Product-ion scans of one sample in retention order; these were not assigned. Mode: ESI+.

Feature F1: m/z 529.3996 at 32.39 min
| m/z | rel. int. |
|---|---|
| 211.0519 | 9 |
| 267.1146 | 18 |
| 361.1567 | 9 |
| 417.2189 | 100 |
| 473.2814 | 87 |

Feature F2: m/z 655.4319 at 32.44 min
| m/z | rel. int. |
|---|---|
| 286.3122 | 3 |
| 309.3080 | 2 |
| 329.0877 | 3 |
| 529.3529 | 2 |
| 543.5190 | 2 |
| 563.5925 | 3 |
| 570.0338 | 3 |
| 581.6223 | 2 |
| 595.5972 | 3 |
| 597.6859 | 5 |
| 599.4413 | 9 |
| 620.5464 | 3 |
| 637.4137 | 21 |
| 638.4390 | 100 |

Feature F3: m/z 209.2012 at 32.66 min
| m/z | rel. int. |
|---|---|
| 123.1200 | 2 |
| 135.1268 | 5 |
| 139.1444 | 7 |
| 148.9736 | 96 |
| 151.1793 | 3 |
| 163.1098 | 7 |
| 165.1393 | 5 |
| 167.0063 | 55 |
| 181.2107 | 3 |
| 191.0253 | 100 |

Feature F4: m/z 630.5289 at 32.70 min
| m/z | rel. int. |
|---|---|
| 270.2551 | 5 |
| 341.3285 | 4 |
| 342.3018 | 3 |
| 363.2554 | 3 |
| 364.2493 | 2 |
| 475.4186 | 8 |
| 476.3847 | 13 |
| 477.4636 | 3 |
| 518.3889 | 100 |
| 519.3888 | 15 |
| 612.5367 | 3 |

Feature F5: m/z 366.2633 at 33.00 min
| m/z | rel. int. |
|---|---|
| 156.2032 | 9 |
| 226.2835 | 25 |
| 254.2936 | 39 |
| 268.3277 | 28 |
| 296.2808 | 53 |
| 309.3658 | 10 |
| 310.3553 | 28 |
| 311.2854 | 10 |
| 320.3888 | 10 |
| 322.3308 | 9 |
| 330.2800 | 21 |
| 331.2479 | 10 |
| 348.3655 | 100 |
| 349.3072 | 25 |

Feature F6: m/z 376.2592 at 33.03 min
| m/z | rel. int. |
|---|---|
| 99.1306 | 4 |
| 157.0721 | 5 |
| 207.1722 | 20 |
| 208.0587 | 25 |
| 263.3233 | 11 |
| 264.2124 | 20 |
| 293.2105 | 11 |
| 302.2711 | 5 |
| 319.2049 | 4 |
| 320.2969 | 11 |
| 341.1330 | 7 |
| 358.3178 | 23 |
| 359.3069 | 20 |
| 376.2576 | 100 |

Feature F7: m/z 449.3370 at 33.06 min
| m/z | rel. int. |
|---|---|
| 109.1127 | 5 |
| 123.0830 | 8 |
| 137.0837 | 4 |
| 165.1172 | 5 |
| 307.3364 | 3 |
| 375.3512 | 4 |
| 389.3509 | 8 |
| 391.3552 | 6 |
| 393.3547 | 5 |
| 403.3844 | 4 |
| 413.3810 | 10 |
| 421.4169 | 6 |
| 431.3930 | 100 |
| 432.3125 | 4 |

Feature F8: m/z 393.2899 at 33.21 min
| m/z | rel. int. |
|---|---|
| 113.1342 | 18 |
| 114.1274 | 13 |
| 149.0911 | 48 |
| 150.0276 | 38 |
| 151.0479 | 35 |
| 166.9928 | 10 |
| 263.2039 | 9 |
| 279.2878 | 12 |
| 280.1659 | 30 |
| 281.1834 | 57 |
| 335.3568 | 59 |
| 351.3848 | 10 |
| 375.3731 | 87 |
| 376.2908 | 100 |

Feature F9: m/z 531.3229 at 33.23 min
| m/z | rel. int. |
|---|---|
| 419.1995 | 10 |
| 475.2362 | 100 |
| 475.8621 | 3 |
| 513.4022 | 7 |

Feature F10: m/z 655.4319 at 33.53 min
| m/z | rel. int. |
|---|---|
| 341.3138 | 5 |
| 371.3166 | 5 |
| 409.1830 | 6 |
| 427.3938 | 5 |
| 523.4377 | 5 |
| 529.2733 | 9 |
| 543.4327 | 9 |
| 579.2598 | 5 |
| 581.6151 | 7 |
| 595.6216 | 7 |
| 597.4634 | 19 |
| 599.4099 | 7 |
| 623.4874 | 5 |
| 638.1644 | 100 |

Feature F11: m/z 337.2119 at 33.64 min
| m/z | rel. int. |
|---|---|
| 111.1254 | 10 |
| 123.0137 | 22 |
| 125.1191 | 8 |
| 137.0592 | 9 |
| 151.1742 | 20 |
| 165.2075 | 9 |
| 193.2092 | 12 |
| 235.2231 | 8 |
| 278.9740 | 8 |
| 281.2842 | 11 |
| 301.3069 | 18 |
| 302.3268 | 9 |
| 319.3026 | 100 |
| 320.3355 | 27 |

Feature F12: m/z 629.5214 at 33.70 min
| m/z | rel. int. |
|---|---|
| 363.2743 | 2 |
| 364.2818 | 1 |
| 431.3367 | 21 |
| 444.3448 | 1 |
| 461.3352 | 3 |
| 475.3999 | 7 |
| 487.3999 | 3 |
| 500.4055 | 1 |
| 517.3974 | 40 |
| 543.4615 | 8 |
| 556.4689 | 1 |
| 557.4771 | 1 |
| 614.4994 | 2 |
| 629.5229 | 100 |

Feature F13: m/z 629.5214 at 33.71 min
| m/z | rel. int. |
|---|---|
| 341.2703 | 2 |
| 364.2876 | 3 |
| 431.3821 | 21 |
| 461.3372 | 5 |
| 475.4341 | 4 |
| 487.4317 | 8 |
| 517.4053 | 100 |
| 518.2160 | 3 |
| 543.5016 | 15 |
| 599.5488 | 2 |

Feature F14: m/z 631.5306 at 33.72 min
| m/z | rel. int. |
|---|---|
| 364.2792 | 1 |
| 431.3393 | 1 |
| 432.3399 | 3 |
| 433.3424 | 1 |
| 475.3996 | 3 |
| 476.4050 | 6 |
| 477.4082 | 3 |
| 517.3958 | 1 |
| 518.4036 | 13 |
| 519.4067 | 10 |
| 544.4653 | 1 |
| 545.4681 | 1 |
| 615.5081 | 1 |
| 631.5323 | 100 |

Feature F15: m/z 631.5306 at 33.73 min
| m/z | rel. int. |
|---|---|
| 364.3265 | 3 |
| 431.4051 | 5 |
| 432.4102 | 11 |
| 433.3985 | 6 |
| 475.4108 | 7 |
| 476.4795 | 13 |
| 477.4633 | 5 |
| 488.4463 | 5 |
| 489.4389 | 3 |
| 517.5266 | 14 |
| 518.4987 | 100 |
| 519.4716 | 73 |
| 544.5306 | 9 |
| 545.5375 | 8 |

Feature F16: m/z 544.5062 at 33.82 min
| m/z | rel. int. |
|---|---|
| 140.1490 | 4 |
| 293.3021 | 4 |
| 405.3822 | 40 |
| 406.3828 | 8 |
| 431.3741 | 12 |
| 432.3946 | 100 |
| 433.3683 | 19 |
| 457.5059 | 4 |
| 488.3329 | 10 |
| 489.3229 | 17 |
| 501.5190 | 7 |
| 509.1699 | 4 |
| 526.5064 | 6 |
| 527.3722 | 13 |

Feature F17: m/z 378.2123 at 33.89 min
| m/z | rel. int. |
|---|---|
| 96.0836 | 39 |
| 102.9963 | 46 |
| 109.0998 | 67 |
| 125.8477 | 46 |
| 360.3328 | 100 |

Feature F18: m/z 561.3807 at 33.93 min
| m/z | rel. int. |
|---|---|
| 361.3466 | 4 |
| 459.4652 | 3 |
| 475.2788 | 45 |
| 485.4873 | 5 |
| 487.5706 | 6 |
| 501.5302 | 9 |
| 502.8560 | 4 |
| 503.4858 | 11 |
| 505.4156 | 5 |
| 515.4894 | 8 |
| 519.5325 | 3 |
| 525.5784 | 6 |
| 543.3734 | 100 |
| 544.4811 | 11 |

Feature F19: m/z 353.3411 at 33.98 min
| m/z | rel. int. |
|---|---|
| 95.0854 | 19 |
| 97.1010 | 20 |
| 109.1012 | 54 |
| 111.1168 | 28 |
| 123.1168 | 32 |
| 125.0961 | 19 |
| 137.1326 | 15 |
| 149.1326 | 36 |
| 151.1483 | 21 |
| 167.1431 | 11 |
| 191.1798 | 20 |
| 317.3203 | 12 |
| 335.3310 | 19 |
| 353.3385 | 100 |

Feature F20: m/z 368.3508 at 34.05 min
| m/z | rel. int. |
|---|---|
| 270.2703 | 3 |
| 298.2979 | 17 |
| 309.3536 | 3 |
| 310.3615 | 8 |
| 326.2842 | 4 |
| 340.3522 | 31 |
| 350.3600 | 100 |
| 351.4228 | 6 |

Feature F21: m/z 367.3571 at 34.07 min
| m/z | rel. int. |
|---|---|
| 95.0853 | 11 |
| 97.1009 | 12 |
| 109.1011 | 18 |
| 111.1168 | 12 |
| 121.1012 | 7 |
| 123.1168 | 17 |
| 125.0959 | 6 |
| 137.1326 | 11 |
| 149.1327 | 9 |
| 151.1483 | 8 |
| 163.1480 | 6 |
| 309.3154 | 9 |
| 349.3467 | 10 |
| 367.3538 | 100 |

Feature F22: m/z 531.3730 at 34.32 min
| m/z | rel. int. |
|---|---|
| 95.0853 | 5 |
| 109.1012 | 7 |
| 123.1170 | 4 |
| 227.0828 | 9 |
| 321.1242 | 15 |
| 345.1572 | 5 |
| 363.1352 | 5 |
| 377.1879 | 100 |
| 401.2236 | 21 |
| 418.2178 | 4 |
| 419.1949 | 19 |
| 430.2571 | 4 |
| 433.2505 | 26 |
| 457.2880 | 20 |

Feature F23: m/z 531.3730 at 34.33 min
| m/z | rel. int. |
|---|---|
| 403.1162 | 2 |
| 419.1789 | 11 |
| 433.2434 | 2 |
| 457.3507 | 6 |
| 473.4353 | 5 |
| 475.2355 | 100 |
| 476.3688 | 2 |
| 486.3685 | 8 |
| 489.3146 | 6 |
| 512.7257 | 5 |
| 513.4233 | 45 |
| 514.4031 | 3 |

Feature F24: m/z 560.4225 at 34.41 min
| m/z | rel. int. |
|---|---|
| 441.4685 | 9 |
| 473.3425 | 81 |
| 475.3549 | 13 |
| 476.3992 | 23 |
| 497.4688 | 12 |
| 503.3650 | 20 |
| 504.3970 | 39 |
| 514.2881 | 13 |
| 515.4255 | 22 |
| 516.6595 | 13 |
| 525.1349 | 25 |
| 541.4745 | 29 |
| 542.4869 | 75 |
| 543.4511 | 100 |

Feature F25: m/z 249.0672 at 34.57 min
| m/z | rel. int. |
|---|---|
| 121.0826 | 7 |
| 123.1477 | 39 |
| 132.1108 | 11 |
| 135.1380 | 7 |
| 149.1115 | 13 |
| 161.1505 | 9 |
| 165.2036 | 19 |
| 177.2125 | 12 |
| 179.2173 | 14 |
| 189.2000 | 9 |
| 193.2350 | 19 |
| 207.2021 | 9 |
| 231.1870 | 100 |
| 232.1360 | 9 |

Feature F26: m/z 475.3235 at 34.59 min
| m/z | rel. int. |
|---|---|
| 362.2082 | 5 |
| 363.2273 | 11 |
| 417.4350 | 5 |
| 418.3009 | 36 |
| 419.2356 | 100 |
| 419.8877 | 3 |
| 457.3106 | 4 |

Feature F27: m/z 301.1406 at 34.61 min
| m/z | rel. int. |
|---|---|
| 184.8740 | 20 |
| 189.1412 | 64 |
| 191.2013 | 30 |
| 213.1390 | 40 |
| 217.2751 | 37 |
| 227.2510 | 24 |
| 231.1519 | 25 |
| 241.2596 | 20 |
| 243.0304 | 24 |
| 245.1858 | 100 |
| 255.1265 | 35 |
| 259.2151 | 38 |
| 265.0852 | 21 |
| 284.3034 | 30 |

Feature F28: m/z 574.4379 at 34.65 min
| m/z | rel. int. |
|---|---|
| 461.5462 | 27 |
| 462.5110 | 21 |
| 489.4486 | 14 |
| 500.5039 | 16 |
| 515.4524 | 23 |
| 516.5890 | 16 |
| 518.4375 | 25 |
| 529.4810 | 50 |
| 538.6885 | 16 |
| 539.5905 | 26 |
| 555.4946 | 18 |
| 556.5689 | 100 |
| 557.3872 | 69 |
| 558.3621 | 14 |

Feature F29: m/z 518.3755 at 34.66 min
| m/z | rel. int. |
|---|---|
| 361.1930 | 65 |
| 364.2785 | 3 |
| 417.2555 | 100 |
| 431.3370 | 3 |
| 432.3396 | 16 |
| 473.3177 | 49 |

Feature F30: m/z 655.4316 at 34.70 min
| m/z | rel. int. |
|---|---|
| 255.2971 | 6 |
| 315.1788 | 5 |
| 371.2080 | 15 |
| 475.5021 | 5 |
| 523.6611 | 5 |
| 525.2407 | 5 |
| 529.3298 | 10 |
| 543.3416 | 68 |
| 581.3973 | 12 |
| 595.2393 | 7 |
| 597.6027 | 10 |
| 599.4554 | 18 |
| 637.0824 | 11 |
| 638.2013 | 100 |

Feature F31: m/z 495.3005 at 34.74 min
| m/z | rel. int. |
|---|---|
| 393.2662 | 3 |
| 404.4022 | 3 |
| 407.4387 | 3 |
| 421.4084 | 10 |
| 435.2744 | 12 |
| 437.3940 | 21 |
| 439.2390 | 30 |
| 448.5284 | 10 |
| 450.3730 | 3 |
| 453.2694 | 4 |
| 459.3341 | 7 |
| 476.8337 | 10 |
| 477.4876 | 100 |
| 478.5119 | 10 |

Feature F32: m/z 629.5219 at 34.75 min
| m/z | rel. int. |
|---|---|
| 363.2744 | 2 |
| 364.2821 | 1 |
| 431.3367 | 21 |
| 461.3356 | 3 |
| 475.3999 | 7 |
| 487.3997 | 3 |
| 500.4064 | 1 |
| 517.3975 | 40 |
| 543.4619 | 8 |
| 557.4774 | 1 |
| 614.4994 | 2 |
| 629.5231 | 100 |

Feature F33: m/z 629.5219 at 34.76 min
| m/z | rel. int. |
|---|---|
| 364.2923 | 3 |
| 431.3097 | 22 |
| 461.3462 | 5 |
| 475.4480 | 4 |
| 487.4330 | 7 |
| 517.4236 | 100 |
| 518.1795 | 3 |
| 543.4734 | 16 |
| 599.6326 | 2 |

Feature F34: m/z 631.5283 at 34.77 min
| m/z | rel. int. |
|---|---|
| 364.2787 | 2 |
| 431.3365 | 5 |
| 432.3401 | 11 |
| 433.3431 | 5 |
| 462.3385 | 2 |
| 475.3995 | 4 |
| 476.4038 | 10 |
| 477.4067 | 3 |
| 517.3976 | 5 |
| 518.4013 | 25 |
| 519.4044 | 16 |
| 544.4664 | 5 |
| 545.4682 | 4 |
| 631.5306 | 100 |

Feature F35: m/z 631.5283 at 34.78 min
| m/z | rel. int. |
|---|---|
| 431.3543 | 7 |
| 432.3699 | 17 |
| 433.3832 | 6 |
| 462.3670 | 4 |
| 475.4106 | 3 |
| 476.4604 | 7 |
| 477.4644 | 3 |
| 488.4462 | 6 |
| 489.4403 | 3 |
| 517.4668 | 22 |
| 518.4724 | 100 |
| 519.4219 | 51 |
| 544.5170 | 13 |
| 545.4878 | 8 |

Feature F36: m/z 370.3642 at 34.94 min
| m/z | rel. int. |
|---|---|
| 167.0933 | 4 |
| 314.3419 | 7 |
| 323.3493 | 7 |
| 324.4038 | 7 |
| 325.3737 | 5 |
| 334.3721 | 7 |
| 335.3499 | 16 |
| 340.3639 | 4 |
| 352.4089 | 100 |
| 353.3348 | 14 |

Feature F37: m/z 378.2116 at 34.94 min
| m/z | rel. int. |
|---|---|
| 97.0642 | 62 |
| 99.8965 | 58 |
| 109.1012 | 63 |
| 110.0191 | 71 |
| 206.2645 | 52 |
| 232.8011 | 56 |
| 268.8583 | 60 |
| 363.3373 | 100 |

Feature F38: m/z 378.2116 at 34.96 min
| m/z | rel. int. |
|---|---|
| 99.1293 | 42 |
| 101.1365 | 41 |
| 111.1039 | 27 |
| 113.0440 | 64 |
| 123.1506 | 81 |
| 179.2230 | 50 |
| 181.1931 | 29 |
| 248.2523 | 36 |
| 301.1876 | 21 |
| 320.3891 | 38 |
| 322.2872 | 21 |
| 342.3822 | 22 |
| 349.3858 | 23 |
| 361.2571 | 100 |

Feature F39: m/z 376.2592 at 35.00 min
| m/z | rel. int. |
|---|---|
| 113.0935 | 6 |
| 157.1715 | 8 |
| 207.1396 | 31 |
| 208.1346 | 32 |
| 263.2600 | 14 |
| 264.2471 | 29 |
| 293.2780 | 14 |
| 302.1538 | 9 |
| 319.2379 | 5 |
| 320.2969 | 9 |
| 341.1913 | 5 |
| 358.3723 | 23 |
| 359.2961 | 26 |
| 376.2631 | 100 |

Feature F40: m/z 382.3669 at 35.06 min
| m/z | rel. int. |
|---|---|
| 95.0851 | 3 |
| 97.1011 | 4 |
| 109.1011 | 5 |
| 123.1170 | 4 |
| 282.3156 | 24 |
| 298.3101 | 4 |
| 312.3255 | 9 |
| 322.3468 | 25 |
| 323.3310 | 100 |
| 340.3575 | 8 |
| 352.3566 | 7 |
| 354.3733 | 80 |
| 364.3539 | 16 |
| 382.3715 | 78 |

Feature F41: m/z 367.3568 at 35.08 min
| m/z | rel. int. |
|---|---|
| 95.0854 | 11 |
| 97.1010 | 14 |
| 109.1011 | 22 |
| 111.1168 | 16 |
| 123.1168 | 21 |
| 125.0962 | 7 |
| 125.1324 | 8 |
| 137.1327 | 11 |
| 149.1325 | 15 |
| 151.1485 | 10 |
| 163.1480 | 8 |
| 309.3147 | 10 |
| 349.3482 | 11 |
| 367.3542 | 100 |

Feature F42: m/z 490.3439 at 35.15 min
| m/z | rel. int. |
|---|---|
| 109.1291 | 4 |
| 163.9308 | 4 |
| 234.0689 | 4 |
| 287.7254 | 4 |
| 321.1277 | 10 |
| 322.1297 | 17 |
| 353.0929 | 4 |
| 377.1882 | 33 |
| 378.1911 | 100 |
| 378.2997 | 10 |
| 434.2543 | 30 |
| 472.4549 | 5 |
| 485.5364 | 4 |

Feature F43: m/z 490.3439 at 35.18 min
| m/z | rel. int. |
|---|---|
| 123.0916 | 2 |
| 151.1869 | 2 |
| 329.4027 | 3 |
| 378.3005 | 13 |
| 430.4921 | 3 |
| 433.3649 | 26 |
| 434.2776 | 100 |
| 455.2385 | 16 |
| 471.5000 | 2 |
| 472.5560 | 35 |
| 473.3969 | 62 |
| 474.4995 | 2 |

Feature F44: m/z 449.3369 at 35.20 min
| m/z | rel. int. |
|---|---|
| 109.1201 | 5 |
| 123.1642 | 13 |
| 137.1286 | 5 |
| 165.2141 | 7 |
| 177.1129 | 3 |
| 193.2229 | 3 |
| 361.3733 | 4 |
| 376.3676 | 3 |
| 389.3780 | 13 |
| 391.3760 | 9 |
| 393.3618 | 6 |
| 413.4832 | 12 |
| 431.3930 | 100 |
| 432.3387 | 5 |

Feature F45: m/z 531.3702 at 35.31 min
| m/z | rel. int. |
|---|---|
| 193.1442 | 5 |
| 325.2793 | 6 |
| 419.3086 | 7 |
| 457.3694 | 13 |
| 471.0367 | 6 |
| 473.5808 | 9 |
| 474.4624 | 15 |
| 475.3535 | 62 |
| 486.4475 | 9 |
| 487.5321 | 4 |
| 495.3981 | 5 |
| 503.5529 | 4 |
| 513.3801 | 100 |
| 514.3632 | 13 |

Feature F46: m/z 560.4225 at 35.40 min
| m/z | rel. int. |
|---|---|
| 417.2094 | 13 |
| 473.2582 | 100 |
| 476.3095 | 12 |
| 497.3378 | 10 |
| 502.4044 | 14 |
| 503.4496 | 22 |
| 504.3989 | 37 |
| 514.4681 | 9 |
| 515.5021 | 9 |
| 517.4715 | 8 |
| 525.1853 | 19 |
| 541.5847 | 21 |
| 542.5064 | 73 |
| 543.3539 | 33 |

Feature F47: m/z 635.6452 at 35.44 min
| m/z | rel. int. |
|---|---|
| 95.0034 | 4 |
| 95.8542 | 4 |
| 100.8879 | 4 |
| 144.0499 | 3 |
| 184.0742 | 4 |
| 282.1270 | 4 |
| 467.1963 | 8 |
| 490.3604 | 4 |
| 509.4838 | 3 |
| 523.2609 | 100 |
| 579.3246 | 43 |

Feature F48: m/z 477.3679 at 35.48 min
| m/z | rel. int. |
|---|---|
| 109.0792 | 9 |
| 123.1171 | 6 |
| 137.1830 | 6 |
| 151.1701 | 18 |
| 193.1635 | 9 |
| 353.3663 | 4 |
| 364.2647 | 7 |
| 420.4788 | 4 |
| 421.2745 | 9 |
| 431.3499 | 4 |
| 441.5298 | 6 |
| 458.4406 | 5 |
| 459.4215 | 100 |
| 460.3129 | 9 |

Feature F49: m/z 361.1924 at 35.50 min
| m/z | rel. int. |
|---|---|
| 249.0717 | 2 |
| 250.1564 | 2 |
| 305.1454 | 65 |
| 306.1561 | 100 |
| 345.3549 | 5 |

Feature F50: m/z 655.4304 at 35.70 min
| m/z | rel. int. |
|---|---|
| 343.2718 | 12 |
| 367.2600 | 17 |
| 371.3780 | 32 |
| 475.4693 | 11 |
| 501.3724 | 12 |
| 516.4130 | 13 |
| 543.4625 | 100 |
| 581.6274 | 14 |
| 595.4537 | 14 |
| 597.3591 | 31 |
| 599.2922 | 62 |
| 619.6193 | 17 |
| 637.4067 | 66 |
| 638.4046 | 37 |

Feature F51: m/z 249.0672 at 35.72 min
| m/z | rel. int. |
|---|---|
| 109.1374 | 5 |
| 111.0767 | 6 |
| 123.0901 | 20 |
| 161.0584 | 7 |
| 163.2083 | 12 |
| 167.0296 | 10 |
| 176.1690 | 16 |
| 187.1912 | 6 |
| 189.1938 | 7 |
| 193.2166 | 17 |
| 203.1508 | 5 |
| 207.2134 | 9 |
| 231.1952 | 100 |
| 232.2609 | 5 |

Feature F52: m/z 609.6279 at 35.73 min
| m/z | rel. int. |
|---|---|
| 219.1989 | 7 |
| 221.0856 | 8 |
| 298.3092 | 9 |
| 312.3263 | 43 |
| 352.3935 | 7 |
| 355.0707 | 36 |
| 439.2005 | 33 |
| 479.2348 | 29 |
| 495.2669 | 24 |
| 497.2422 | 30 |
| 525.3444 | 8 |
| 535.2988 | 48 |
| 553.3069 | 100 |
| 591.3583 | 29 |

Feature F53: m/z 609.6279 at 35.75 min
| m/z | rel. int. |
|---|---|
| 298.3017 | 10 |
| 312.3387 | 100 |
| 355.0376 | 5 |
| 553.3693 | 11 |
| 554.4161 | 2 |
| 591.5347 | 5 |
| 592.6080 | 3 |

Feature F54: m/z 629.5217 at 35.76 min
| m/z | rel. int. |
|---|---|
| 363.2740 | 2 |
| 364.2831 | 1 |
| 431.3368 | 22 |
| 461.3351 | 3 |
| 475.3999 | 7 |
| 487.3992 | 3 |
| 500.4073 | 1 |
| 517.3975 | 41 |
| 543.4619 | 8 |
| 557.4778 | 1 |
| 614.4998 | 2 |
| 629.5231 | 100 |

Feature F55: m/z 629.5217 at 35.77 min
| m/z | rel. int. |
|---|---|
| 364.3444 | 3 |
| 431.3919 | 20 |
| 461.3861 | 5 |
| 475.4799 | 3 |
| 487.4446 | 8 |
| 517.4247 | 100 |
| 543.5214 | 15 |

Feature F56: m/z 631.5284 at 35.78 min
| m/z | rel. int. |
|---|---|
| 364.2802 | 1 |
| 365.2852 | 1 |
| 431.3353 | 2 |
| 432.3396 | 7 |
| 433.3427 | 4 |
| 475.3993 | 2 |
| 476.4034 | 6 |
| 477.4085 | 3 |
| 517.3975 | 2 |
| 518.4009 | 15 |
| 519.4041 | 15 |
| 544.4650 | 2 |
| 545.4685 | 3 |
| 631.5305 | 100 |

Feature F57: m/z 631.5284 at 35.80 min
| m/z | rel. int. |
|---|---|
| 365.2682 | 3 |
| 431.3708 | 7 |
| 432.3552 | 16 |
| 433.3186 | 9 |
| 462.3219 | 4 |
| 463.3492 | 3 |
| 476.4236 | 6 |
| 488.3929 | 6 |
| 489.4652 | 4 |
| 517.4035 | 20 |
| 518.4094 | 100 |
| 519.3889 | 65 |
| 544.4739 | 13 |
| 545.4601 | 11 |

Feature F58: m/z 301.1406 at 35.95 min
| m/z | rel. int. |
|---|---|
| 133.1620 | 12 |
| 151.1678 | 9 |
| 191.1446 | 11 |
| 213.1241 | 17 |
| 217.1935 | 18 |
| 227.1876 | 23 |
| 228.2738 | 11 |
| 241.0678 | 9 |
| 244.1800 | 9 |
| 245.3039 | 32 |
| 259.2610 | 15 |
| 267.1898 | 9 |
| 272.3155 | 20 |
| 283.2092 | 100 |

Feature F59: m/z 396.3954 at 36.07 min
| m/z | rel. int. |
|---|---|
| 111.1407 | 5 |
| 123.1187 | 9 |
| 191.2460 | 6 |
| 236.2941 | 3 |
| 239.1673 | 4 |
| 298.2640 | 7 |
| 323.3907 | 15 |
| 327.3651 | 10 |
| 350.4163 | 10 |
| 351.3537 | 4 |
| 360.4377 | 17 |
| 365.3797 | 3 |
| 378.3888 | 100 |
| 379.3502 | 19 |

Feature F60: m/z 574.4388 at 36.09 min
| m/z | rel. int. |
|---|---|
| 95.0852 | 3 |
| 102.1276 | 100 |
| 109.1008 | 3 |
| 111.0452 | 3 |
| 190.2241 | 3 |
| 199.1697 | 3 |
| 227.2007 | 48 |
| 228.2043 | 15 |
| 255.2322 | 38 |
| 256.2348 | 16 |
| 283.2644 | 3 |
| 391.4636 | 2 |
| 444.2782 | 3 |
| 515.4528 | 3 |

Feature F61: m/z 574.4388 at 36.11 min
| m/z | rel. int. |
|---|---|
| 227.1805 | 65 |
| 255.2450 | 96 |
| 256.2345 | 41 |
| 462.4765 | 17 |
| 473.3765 | 19 |
| 515.5065 | 24 |
| 516.5577 | 24 |
| 518.4808 | 29 |
| 529.3815 | 41 |
| 539.5359 | 19 |
| 555.4995 | 21 |
| 556.5094 | 100 |
| 557.4462 | 58 |
| 565.4551 | 29 |

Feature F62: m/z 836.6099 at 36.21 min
| m/z | rel. int. |
|---|---|
| 227.1577 | 100 |
| 255.2669 | 4 |
| 487.2761 | 5 |
| 651.5671 | 44 |
| 777.5568 | 2 |
| 819.5323 | 22 |

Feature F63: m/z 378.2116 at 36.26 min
| m/z | rel. int. |
|---|---|
| 113.0819 | 47 |
| 115.1434 | 38 |
| 123.0506 | 25 |
| 141.1033 | 23 |
| 164.2009 | 23 |
| 231.1182 | 23 |
| 248.2408 | 33 |
| 295.3077 | 29 |
| 321.0489 | 42 |
| 322.2573 | 63 |
| 346.3796 | 25 |
| 359.7951 | 40 |
| 361.2141 | 100 |
| 363.2461 | 66 |

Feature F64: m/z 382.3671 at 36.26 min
| m/z | rel. int. |
|---|---|
| 95.0854 | 3 |
| 99.0438 | 4 |
| 109.1012 | 3 |
| 270.3146 | 3 |
| 282.3152 | 4 |
| 284.3311 | 30 |
| 298.3089 | 2 |
| 322.3466 | 24 |
| 323.3309 | 100 |
| 340.3566 | 4 |
| 352.3573 | 5 |
| 354.3732 | 32 |
| 364.3579 | 17 |
| 382.3714 | 60 |

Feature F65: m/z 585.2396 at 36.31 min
| m/z | rel. int. |
|---|---|
| 211.2195 | 21 |
| 340.0157 | 12 |
| 419.2784 | 2 |
| 441.3782 | 3 |
| 475.3680 | 4 |
| 529.4088 | 4 |
| 566.8077 | 6 |
| 568.1413 | 100 |

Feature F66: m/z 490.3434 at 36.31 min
| m/z | rel. int. |
|---|---|
| 99.0438 | 3 |
| 123.1170 | 6 |
| 160.8867 | 3 |
| 227.0217 | 3 |
| 321.1260 | 11 |
| 322.1278 | 17 |
| 363.1186 | 3 |
| 368.8927 | 3 |
| 375.0179 | 3 |
| 377.1868 | 30 |
| 378.1904 | 100 |
| 433.2533 | 4 |
| 434.2536 | 27 |
| 476.2622 | 3 |

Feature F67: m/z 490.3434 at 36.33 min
| m/z | rel. int. |
|---|---|
| 376.7417 | 2 |
| 377.4397 | 3 |
| 378.2847 | 11 |
| 432.4227 | 3 |
| 433.3050 | 23 |
| 434.3160 | 100 |
| 455.3986 | 3 |
| 472.4092 | 19 |
| 473.4297 | 20 |

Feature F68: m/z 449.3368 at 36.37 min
| m/z | rel. int. |
|---|---|
| 137.1042 | 6 |
| 193.2052 | 5 |
| 265.1581 | 5 |
| 291.2734 | 5 |
| 307.2302 | 6 |
| 335.4012 | 5 |
| 337.3357 | 6 |
| 389.4238 | 7 |
| 393.4442 | 6 |
| 403.3868 | 4 |
| 413.5015 | 12 |
| 430.5152 | 5 |
| 431.3908 | 100 |
| 432.3620 | 7 |

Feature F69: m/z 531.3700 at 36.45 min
| m/z | rel. int. |
|---|---|
| 247.2883 | 8 |
| 403.2537 | 9 |
| 419.3761 | 9 |
| 431.4864 | 7 |
| 443.5282 | 10 |
| 457.3341 | 10 |
| 473.5093 | 20 |
| 474.3839 | 13 |
| 475.4011 | 100 |
| 486.4080 | 26 |
| 487.3742 | 10 |
| 489.3529 | 10 |
| 513.6010 | 98 |
| 514.3713 | 12 |

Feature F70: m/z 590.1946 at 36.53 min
| m/z | rel. int. |
|---|---|
| 101.0881 | 11 |
| 104.1071 | 25 |
| 133.0858 | 16 |
| 137.0967 | 8 |
| 244.8935 | 10 |
| 284.0502 | 9 |
| 291.2323 | 18 |
| 305.9245 | 9 |
| 363.0562 | 10 |
| 411.4070 | 9 |
| 463.3593 | 11 |
| 531.4707 | 10 |
| 557.1338 | 9 |
| 590.1974 | 100 |

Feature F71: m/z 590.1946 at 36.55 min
| m/z | rel. int. |
|---|---|
| 477.4305 | 10 |
| 478.4495 | 6 |
| 490.4804 | 6 |
| 529.6295 | 15 |
| 530.6323 | 12 |
| 531.6112 | 23 |
| 532.5595 | 9 |
| 544.7964 | 8 |
| 545.5340 | 15 |
| 554.6495 | 10 |
| 555.3835 | 9 |
| 571.5816 | 38 |
| 572.6315 | 51 |
| 573.4702 | 100 |

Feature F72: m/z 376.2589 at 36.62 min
| m/z | rel. int. |
|---|---|
| 111.1516 | 17 |
| 113.0018 | 18 |
| 123.0797 | 22 |
| 157.1146 | 39 |
| 165.1262 | 27 |
| 292.2410 | 15 |
| 293.2955 | 100 |
| 302.2606 | 30 |
| 321.1667 | 86 |
| 341.1528 | 35 |
| 348.3892 | 15 |
| 357.7165 | 15 |
| 358.4014 | 76 |
| 359.2166 | 70 |

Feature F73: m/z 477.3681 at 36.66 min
| m/z | rel. int. |
|---|---|
| 109.1408 | 4 |
| 123.0946 | 4 |
| 137.1305 | 5 |
| 191.1735 | 6 |
| 193.1800 | 7 |
| 293.1938 | 4 |
| 319.3230 | 4 |
| 347.2792 | 4 |
| 365.2405 | 4 |
| 420.2527 | 7 |
| 421.3027 | 22 |
| 441.5279 | 11 |
| 459.4511 | 100 |
| 460.4259 | 14 |

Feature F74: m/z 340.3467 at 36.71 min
| m/z | rel. int. |
|---|---|
| 213.1732 | 2 |
| 214.1743 | 2 |
| 227.2487 | 2 |
| 284.3309 | 4 |
| 303.3261 | 4 |
| 304.3802 | 5 |
| 305.3282 | 47 |
| 322.3992 | 11 |
| 323.3575 | 100 |

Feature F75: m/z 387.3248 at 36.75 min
| m/z | rel. int. |
|---|---|
| 105.0820 | 3 |
| 163.1719 | 2 |
| 173.1207 | 9 |
| 191.1440 | 3 |
| 201.1526 | 100 |
| 219.2383 | 8 |
| 243.3027 | 4 |
| 255.1554 | 4 |
| 269.1978 | 3 |
| 327.3178 | 3 |
| 331.2289 | 7 |
| 341.3520 | 3 |
| 369.3981 | 29 |
| 370.3533 | 41 |

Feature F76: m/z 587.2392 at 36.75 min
| m/z | rel. int. |
|---|---|
| 95.0854 | 73 |
| 105.9994 | 54 |
| 109.1020 | 72 |
| 144.9149 | 52 |
| 200.9958 | 43 |
| 211.2060 | 68 |
| 341.9995 | 100 |
| 381.1067 | 59 |
| 449.8640 | 46 |
| 473.9416 | 47 |
| 480.9158 | 49 |
| 492.8011 | 48 |
| 585.5170 | 49 |

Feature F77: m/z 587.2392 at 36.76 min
| m/z | rel. int. |
|---|---|
| 211.2129 | 18 |
| 212.2016 | 8 |
| 340.0933 | 5 |
| 341.0718 | 4 |
| 341.9924 | 17 |
| 397.3904 | 5 |
| 527.3771 | 11 |
| 529.5653 | 11 |
| 531.4241 | 11 |
| 541.4399 | 6 |
| 543.5004 | 5 |
| 568.4480 | 10 |
| 569.6149 | 80 |
| 570.3396 | 100 |

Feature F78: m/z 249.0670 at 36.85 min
| m/z | rel. int. |
|---|---|
| 109.1373 | 24 |
| 123.1380 | 24 |
| 132.1418 | 11 |
| 135.1470 | 12 |
| 137.1674 | 8 |
| 147.0949 | 5 |
| 149.0694 | 12 |
| 165.1161 | 9 |
| 191.2124 | 7 |
| 203.2351 | 12 |
| 207.1218 | 9 |
| 221.0951 | 9 |
| 231.2221 | 100 |
| 232.0268 | 6 |

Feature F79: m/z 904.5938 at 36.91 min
| m/z | rel. int. |
|---|---|
| 287.0089 | 24 |
| 521.3737 | 31 |
| 566.5000 | 15 |
| 582.8044 | 16 |
| 648.4697 | 15 |
| 813.2209 | 21 |
| 814.6769 | 15 |
| 817.6309 | 75 |
| 818.6188 | 31 |
| 819.4918 | 23 |
| 834.7318 | 15 |
| 843.0406 | 16 |
| 886.6104 | 20 |
| 887.8061 | 100 |

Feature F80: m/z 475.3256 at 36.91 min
| m/z | rel. int. |
|---|---|
| 95.0852 | 2 |
| 109.1012 | 4 |
| 123.1169 | 4 |
| 151.1482 | 3 |
| 236.1278 | 2 |
| 306.1320 | 4 |
| 307.1371 | 3 |
| 361.1918 | 11 |
| 362.1963 | 57 |
| 363.1989 | 88 |
| 418.2589 | 33 |
| 419.2620 | 100 |
| 475.3253 | 42 |

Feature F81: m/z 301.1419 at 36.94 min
| m/z | rel. int. |
|---|---|
| 114.9222 | 1 |
| 169.9981 | 1 |
| 185.1234 | 1 |
| 210.7982 | 1 |
| 217.1216 | 1 |
| 240.2326 | 2 |
| 240.8139 | 1 |
| 245.0787 | 1 |
| 272.2589 | 2 |
| 282.3152 | 4 |
| 295.2544 | 1 |
| 301.1409 | 100 |

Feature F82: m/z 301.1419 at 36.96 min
| m/z | rel. int. |
|---|---|
| 183.1047 | 20 |
| 189.0473 | 11 |
| 191.2002 | 10 |
| 201.1227 | 11 |
| 217.0153 | 10 |
| 227.2287 | 26 |
| 240.2897 | 68 |
| 245.1273 | 34 |
| 255.2214 | 47 |
| 257.2495 | 13 |
| 259.1621 | 15 |
| 273.3068 | 20 |
| 283.2556 | 100 |
| 284.2007 | 24 |

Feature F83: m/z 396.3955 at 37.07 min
| m/z | rel. int. |
|---|---|
| 109.0805 | 8 |
| 310.2447 | 8 |
| 322.3208 | 8 |
| 323.3569 | 38 |
| 338.3935 | 9 |
| 340.3290 | 11 |
| 341.1949 | 6 |
| 350.3340 | 13 |
| 351.3517 | 7 |
| 354.4256 | 30 |
| 360.3268 | 17 |
| 368.3329 | 25 |
| 378.3466 | 100 |
| 379.3616 | 30 |

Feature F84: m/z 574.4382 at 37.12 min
| m/z | rel. int. |
|---|---|
| 227.1280 | 86 |
| 228.1189 | 27 |
| 255.1933 | 100 |
| 256.2736 | 38 |
| 473.4211 | 9 |
| 500.2864 | 11 |
| 515.4691 | 11 |
| 516.4183 | 14 |
| 518.7111 | 21 |
| 529.5336 | 12 |
| 555.5237 | 17 |
| 556.5097 | 55 |
| 557.3787 | 31 |
| 565.6613 | 24 |

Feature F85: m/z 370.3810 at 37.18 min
| m/z | rel. int. |
|---|---|
| 95.0850 | 3 |
| 97.1007 | 4 |
| 106.0860 | 5 |
| 282.3147 | 3 |
| 284.3290 | 3 |
| 296.3320 | 4 |
| 310.3466 | 4 |
| 314.1880 | 17 |
| 314.3415 | 3 |
| 324.3259 | 23 |
| 325.3294 | 28 |
| 340.3572 | 8 |
| 342.3002 | 5 |
| 352.3573 | 100 |

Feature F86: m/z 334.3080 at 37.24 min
| m/z | rel. int. |
|---|---|
| 101.1411 | 9 |
| 141.0174 | 15 |
| 151.0794 | 12 |
| 166.2084 | 14 |
| 207.8595 | 23 |
| 222.1702 | 30 |
| 243.1458 | 8 |
| 263.2252 | 10 |
| 264.1960 | 14 |
| 274.1427 | 12 |
| 279.0020 | 11 |
| 292.1633 | 8 |
| 316.2830 | 100 |
| 317.2517 | 54 |

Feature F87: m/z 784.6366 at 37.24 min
| m/z | rel. int. |
|---|---|
| 120.9658 | 11 |
| 184.0734 | 79 |
| 207.9980 | 28 |
| 223.2249 | 2 |
| 305.1307 | 16 |
| 320.7986 | 2 |
| 361.1927 | 100 |
| 396.3452 | 2 |
| 417.2547 | 26 |
| 473.3146 | 4 |
| 526.3787 | 3 |
| 570.2788 | 2 |
| 577.5161 | 5 |
| 730.7253 | 3 |

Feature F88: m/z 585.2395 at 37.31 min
| m/z | rel. int. |
|---|---|
| 211.1701 | 24 |
| 340.0076 | 14 |
| 529.3892 | 2 |
| 566.6187 | 5 |
| 568.1185 | 100 |

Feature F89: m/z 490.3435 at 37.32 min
| m/z | rel. int. |
|---|---|
| 99.0437 | 4 |
| 109.1004 | 4 |
| 123.1162 | 5 |
| 246.2637 | 4 |
| 321.1254 | 9 |
| 322.1280 | 16 |
| 324.0903 | 3 |
| 336.3648 | 6 |
| 377.1879 | 32 |
| 378.1910 | 100 |
| 433.2441 | 5 |
| 434.2549 | 26 |
| 457.4884 | 3 |
| 470.6555 | 3 |

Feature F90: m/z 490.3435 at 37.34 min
| m/z | rel. int. |
|---|---|
| 378.3358 | 10 |
| 432.4301 | 4 |
| 433.3060 | 13 |
| 434.2686 | 100 |
| 444.5131 | 2 |
| 455.2714 | 5 |
| 472.4253 | 23 |
| 473.3005 | 16 |

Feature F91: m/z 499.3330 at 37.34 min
| m/z | rel. int. |
|---|---|
| 387.2084 | 14 |
| 443.2713 | 100 |
| 499.3335 | 15 |

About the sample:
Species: Homo sapiens
Mass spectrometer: LTQ Orbitrap Velos
Sample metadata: extract: MPLEx chloroform phase (lipids); time: 48 h; material: primary human microvascular endothelial cells; treatment: mock infection; method: lipidomics, positive mode, HSS T3 column, LTQ Orbitrap Velos
Title: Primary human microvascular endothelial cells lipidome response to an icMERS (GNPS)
